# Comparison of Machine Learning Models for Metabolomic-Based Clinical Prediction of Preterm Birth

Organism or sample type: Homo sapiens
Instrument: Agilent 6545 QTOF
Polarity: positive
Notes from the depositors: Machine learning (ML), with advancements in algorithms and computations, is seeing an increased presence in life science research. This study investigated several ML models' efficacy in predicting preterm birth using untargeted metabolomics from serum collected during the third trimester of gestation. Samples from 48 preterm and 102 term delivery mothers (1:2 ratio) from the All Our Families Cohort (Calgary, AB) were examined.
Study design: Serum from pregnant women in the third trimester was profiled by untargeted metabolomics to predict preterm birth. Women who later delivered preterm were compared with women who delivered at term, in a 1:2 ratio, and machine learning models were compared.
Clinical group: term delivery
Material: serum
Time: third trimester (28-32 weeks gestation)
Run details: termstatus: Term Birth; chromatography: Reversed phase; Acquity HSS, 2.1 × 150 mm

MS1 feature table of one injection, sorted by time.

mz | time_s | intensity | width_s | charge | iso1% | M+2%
600.375 | 577 | 3.5e3 | 12 | 1 | 23 | -
347.160 | 577 | 1.1e3 | 4 | - | - | -
589.384 | 577 | 5.6e2 | 12 | - | - | -
620.411 | 577 | 5.1e2 | 14 | - | - | -
168.578 | 577 | 9.0e2 | 4 | - | - | -
347.180 | 577 | 1.0e3 | 4 | - | - | -
481.276 | 578 | 1.8e3 | 3 | 1 | 24 | -
245.153 | 578 | 5.4e2 | 4 | - | - | -
436.798 | 578 | 1.9e3 | 10 | 1 | 16 | -
157.083 | 578 | 9.3e2 | 104 | - | - | -
485.309 | 578 | 6.6e2 | 5 | - | - | -
211.100 | 578 | 5.8e2 | 3 | - | - | -
547.282 | 578 | 5.2e2 | 2 | - | - | -
500.272 | 579 | 1.7e3 | 3 | 1 | 29 | -
428.285 | 579 | 1.0e3 | 11 | 2 | 49 | -
252.126 | 579 | 6.8e2 | 3 | - | - | -
548.274 | 579 | 6.5e2 | 4 | - | - | -
285.101 | 579 | 6.3e2 | 3 | - | - | -
258.623 | 579 | 1.6e3 | 3 | - | - | -
313.096 | 579 | 1.3e3 | 4 | - | - | -
335.218 | 579 | 9.4e2 | 4 | - | - | -
311.125 | 579 | 8.1e2 | 4 | - | - | -
367.207 | 579 | 5.5e2 | 3 | - | - | -
437.300 | 579 | 9.4e2 | 12 | 2 | 34 | -
259.128 | 579 | 7.7e2 | 4 | - | - | -
541.343 | 579 | 5.0e2 | 8 | - | - | -
855.563 | 580 | 2.3e3 | 10 | - | - | -
600.877 | 580 | 2.1e3 | 10 | - | - | -
597.897 | 580 | 1.1e3 | 11 | 2 | 62 | -
270.623 | 580 | 8.7e2 | 3 | - | - | -
271.136 | 580 | 5.4e2 | 7 | - | - | -
572.435 | 580 | 1.1e3 | 9 | 1 | 34 | -
524.273 | 580 | 1.0e3 | 3 | - | - | -
578.864 | 580 | 2.3e3 | 14 | - | - | -
515.313 | 580 | 5.8e2 | 11 | - | - | -
680.428 | 580 | 5.4e2 | 12 | - | - | -
579.393 | 581 | 7.1e2 | 8 | - | - | -
423.196 | 581 | 5.8e2 | 2 | - | - | -
293.150 | 581 | 2.2e3 | 3 | 1 | 16 | -
500.637 | 581 | 5.7e2 | 16 | - | - | -
140.067 | 581 | 2.3e3 | 3 | - | - | -
334.197 | 581 | 1.5e3 | 3 | - | - | -
621.279 | 582 | 1.0e3 | 6 | - | - | -
303.646 | 582 | 9.4e2 | 4 | - | - | -
627.297 | 582 | 3.1e3 | 5 | - | - | -
288.632 | 582 | 2.9e3 | 5 | 2 | 41 | -
287.632 | 582 | 1.5e3 | 7 | 2 | 33 | -
575.884 | 582 | 1.4e3 | 13 | 1 | 25 | -
548.298 | 582 | 1.1e3 | 4 | - | - | -
651.426 | 582 | 8.1e2 | 4 | 1 | 32 | -
619.255 | 582 | 7.9e2 | 6 | - | - | -
281.642 | 582 | 5.9e2 | 6 | - | - | -
642.245 | 582 | 5.5e2 | 6 | - | - | -
558.292 | 583 | 1.0e3 | 4 | - | - | -
856.565 | 583 | 9.2e2 | 11 | 1 | 28 | -
550.301 | 583 | 7.9e2 | 4 | 2 | 50 | -
844.474 | 583 | 6.2e2 | 3 | 1 | 66 | -
564.304 | 583 | 5.2e2 | 5 | - | - | -
567.873 | 583 | 5.1e2 | 11 | - | - | -
801.986 | 583 | 3.0e3 | 3 | 2 | 79 | -
287.129 | 583 | 1.4e3 | 6 | - | - | -
289.631 | 583 | 1.3e3 | 6 | 2 | 41 | -
798.977 | 583 | 1.2e3 | 3 | 2 | 74 | -
607.400 | 583 | 1.1e3 | 4 | 1 | 34 | -
546.794 | 583 | 8.2e2 | 3 | 2 | 93 | -
200.200 | 583 | 2.7e3 | 4 | 1 | 12 | -
548.799 | 583 | 7.1e2 | 4 | 2 | 96 | -
604.290 | 584 | 1.5e3 | 6 | 1 | 30 | -
813.985 | 584 | 1.3e3 | 3 | 2 | 87 | -
271.657 | 584 | 7.6e2 | 5 | - | - | -
560.297 | 584 | 6.5e2 | 5 | - | - | -
844.975 | 584 | 6.2e2 | 4 | 2 | 65 | -
717.950 | 584 | 5.3e2 | 12 | - | - | -
825.984 | 584 | 5.3e2 | 3 | 2 | 93 | -
806.580 | 584 | 5.1e2 | 13 | - | - | -
551.312 | 584 | 2.3e3 | 4 | 2 | 66 | -
559.294 | 584 | 6.2e2 | 5 | - | - | -
523.345 | 584 | 1.3e3 | 15 | - | - | -
563.311 | 584 | 6.5e2 | 6 | - | - | -
563.374 | 585 | 2.1e3 | 4 | 1 | 29 | -
628.298 | 585 | 9.0e2 | 6 | - | - | -
567.369 | 585 | 8.1e2 | 11 | - | - | -
634.306 | 585 | 6.4e2 | 4 | - | - | -
972.575 | 585 | 6.2e2 | 3 | 1 | 70 | -
717.448 | 585 | 5.6e2 | 12 | - | - | -
300.632 | 585 | 9.4e2 | 5 | - | - | -
519.348 | 585 | 2.9e3 | 4 | - | - | -
576.385 | 585 | 8.3e2 | 13 | - | - | -
514.393 | 585 | 5.9e2 | 4 | - | - | -
417.765 | 586 | 2.9e3 | 15 | - | - | -
470.366 | 586 | 8.7e2 | 4 | - | - | -
651.296 | 586 | 5.7e2 | 4 | - | - | -
406.271 | 586 | 8.4e2 | 13 | - | - | -
426.341 | 586 | 6.7e2 | 4 | - | - | -
556.851 | 587 | 3.1e3 | 14 | 1 | 11 | -
414.785 | 587 | 1.4e3 | 13 | 2 | 44 | -
379.171 | 587 | 1.1e3 | 4 | - | - | -
389.228 | 587 | 1.0e3 | 6 | - | - | -
545.860 | 587 | 5.6e2 | 11 | - | - | -
219.195 | 587 | 2.3e3 | 4 | - | - | -
